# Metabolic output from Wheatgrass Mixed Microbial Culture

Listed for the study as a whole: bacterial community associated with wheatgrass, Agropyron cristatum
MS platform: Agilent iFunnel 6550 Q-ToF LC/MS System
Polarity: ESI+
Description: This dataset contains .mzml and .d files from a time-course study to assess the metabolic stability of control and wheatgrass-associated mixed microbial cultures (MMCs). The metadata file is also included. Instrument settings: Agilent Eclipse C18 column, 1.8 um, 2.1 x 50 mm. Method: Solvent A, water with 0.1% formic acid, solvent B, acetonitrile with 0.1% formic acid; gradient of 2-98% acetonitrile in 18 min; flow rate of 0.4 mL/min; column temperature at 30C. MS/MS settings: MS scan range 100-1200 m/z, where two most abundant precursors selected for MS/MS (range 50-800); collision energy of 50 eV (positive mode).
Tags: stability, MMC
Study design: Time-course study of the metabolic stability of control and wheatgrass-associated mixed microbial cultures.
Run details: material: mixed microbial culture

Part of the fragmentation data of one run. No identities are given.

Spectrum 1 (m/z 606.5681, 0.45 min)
mz         rel. int.
73.0444    4.0
80.9477    100.0
82.9447    43.7
120.0566   5.5
123.0365   4.2
167.0530   5.3
198.8638   7.3
251.0488   12.1
258.8318   9.3
261.9561   5.9
281.8447   6.3
326.9661   5.7
327.0741   9.8
383.1367   4.8

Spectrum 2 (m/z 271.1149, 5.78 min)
mz         rel. int.
53.9368    55.5
67.0535    100.0
84.9594    82.3
86.9562    62.6
87.0007    43.5
96.9278    43.5
102.9697   56.4
105.0319   54.3
112.8985   60.5
117.0589   51.2
144.0723   63.8
180.9339   52.1
207.0905   60.8
242.0845   55.7

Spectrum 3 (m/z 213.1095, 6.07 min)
mz         rel. int.
56.9654    31.2
63.9277    14.8
84.9598    100.0
94.0439    20.4
96.9274    69.4
99.0132    27.6
110.0177   13.7
113.9637   12.8
120.9539   13.5
121.0501   22.3
130.9328   21.2
146.0814   21.8
167.0701   17.4
183.0900   15.1

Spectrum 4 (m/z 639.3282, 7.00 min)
mz         rel. int.
165.0882   95.6
177.0880   91.6
178.0922   14.4
195.0995   20.4
207.0985   37.5
217.0807   13.5
249.1052   30.5
261.1065   19.2
293.1313   19.1
337.1585   100.0
338.1606   21.5
369.1849   37.9
413.2119   18.2
534.2501   13.1

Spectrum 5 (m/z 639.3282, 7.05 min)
mz         rel. int.
79.0196    10.6
121.0502   9.8
165.0881   62.4
177.0875   100.0
188.0550   11.7
195.0988   21.7
207.0984   25.7
249.1063   21.6
261.1047   29.1
293.1334   21.8
310.1476   16.6
337.1592   70.2
369.1830   34.3
413.2091   10.3

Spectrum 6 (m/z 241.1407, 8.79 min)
mz         rel. int.
56.9630    88.3
69.0700    60.3
83.0385    100.0
91.0528    97.3
91.9538    77.3
93.9827    91.7
94.0632    82.2
96.9274    58.1
117.0024   64.5
154.9897   86.4
163.0567   88.0
181.0864   54.5
205.0831   59.4
215.0835   64.8

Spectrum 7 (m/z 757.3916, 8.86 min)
mz         rel. int.
81.0339    9.1
177.0871   26.1
207.0971   23.8
251.1246   14.4
337.1585   100.0
338.1620   25.1
351.1765   8.9
381.1848   24.9
397.1800   16.1
413.2115   20.5
413.2291   10.8
421.2378   8.4
424.2242   11.8
757.3932   22.1

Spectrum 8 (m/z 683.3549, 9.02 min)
mz         rel. int.
55.0539    7.9
82.0629    8.5
98.0607    10.2
110.0957   3.9
284.0461   4.1
297.8705   3.4
304.1060   3.4
337.1588   100.0
338.1611   13.6
349.1362   3.1
367.1689   4.2
369.1849   7.6
436.7326   3.6
511.1599   4.4

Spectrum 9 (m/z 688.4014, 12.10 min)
mz         rel. int.
95.0606    11.8
193.1691   12.8
194.1771   25.5
195.1844   15.1
219.1830   4.7
231.1859   8.2
265.1721   7.6
283.1833   100.0
284.1862   19.5
285.1803   6.2
309.1973   3.9
327.2090   42.8
328.2120   9.9
515.3486   6.9

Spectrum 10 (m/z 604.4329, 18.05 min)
mz         rel. int.
80.0234    6.1
81.0184    22.8
93.0312    5.5
148.0366   11.4
164.0678   45.6
165.0719   8.0
175.0735   8.5
275.2334   9.2
288.1566   5.8
442.3277   16.9
470.3229   100.0
471.3250   35.9
472.3282   5.7
485.3448   7.1

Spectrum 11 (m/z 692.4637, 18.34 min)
mz         rel. int.
81.0185    6.1
102.1280   9.3
164.0680   21.9
237.0885   100.0
238.0915   17.9
267.1214   4.1
301.2491   8.8
530.3593   9.3
558.3541   44.5
559.3578   16.1
560.3608   4.4
573.3765   10.8
574.3817   7.8
692.4656   8.8

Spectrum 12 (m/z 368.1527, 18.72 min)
mz         rel. int.
57.0691    7.3
59.0313    3.3
60.0797    3.4
73.0456    5.2
91.0424    5.2
93.0368    3.1
102.0343   3.7
108.0028   11.0
122.0052   9.5
165.9781   73.4
166.9852   100.0
167.9855   11.4
168.9812   13.9
199.9646   9.3

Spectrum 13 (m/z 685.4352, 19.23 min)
mz         rel. int.
57.0684    5.0
62.9823    5.1
80.9472    6.7
85.1004    7.0
90.9764    7.4
95.0855    5.7
102.1271   7.1
123.0428   4.5
128.1070   4.7
266.2842   6.5
282.0517   4.8
284.0477   4.5
304.1872   4.6
685.4327   100.0

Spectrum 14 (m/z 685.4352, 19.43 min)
mz         rel. int.
56.0588    3.0
71.0871    3.4
82.0652    4.5
93.0368    4.0
101.0692   3.3
135.0540   2.8
144.9961   3.2
146.0703   3.2
266.2809   5.5
281.0490   4.4
311.2319   5.3
334.1457   3.4
342.2982   3.0
685.4333   100.0

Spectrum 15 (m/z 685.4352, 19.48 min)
mz         rel. int.
74.0443    3.6
95.0837    2.5
102.1273   5.0
130.0633   2.7
169.0482   2.7
211.0328   2.6
214.0845   2.7
247.0479   2.7
304.1251   3.9
342.0158   2.9
408.3013   2.5
423.3289   2.7
513.3337   3.7
685.4337   100.0

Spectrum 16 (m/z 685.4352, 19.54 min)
mz         rel. int.
60.0644    2.8
71.0864    4.2
90.9759    3.6
91.0549    2.8
95.0847    4.3
101.0711   3.1
102.1268   3.9
119.0859   3.4
213.0889   2.5
278.2830   3.6
299.1962   3.6
420.3085   3.1
631.3693   3.3
685.4343   100.0

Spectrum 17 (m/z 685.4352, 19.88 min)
mz         rel. int.
101.0691   0.5
102.1278   2.2
121.0495   1.6
122.0957   1.2
685.4338   100.0

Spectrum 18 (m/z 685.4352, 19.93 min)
mz         rel. int.
102.1281   1.5
121.0505   1.3
122.0957   0.6
685.4353   100.0

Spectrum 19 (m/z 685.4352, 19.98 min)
mz         rel. int.
102.1277   2.9
121.0504   0.9
685.4347   100.0

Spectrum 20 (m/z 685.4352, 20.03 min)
mz         rel. int.
90.9762    0.5
102.1273   2.8
121.0504   3.5
685.4350   100.0
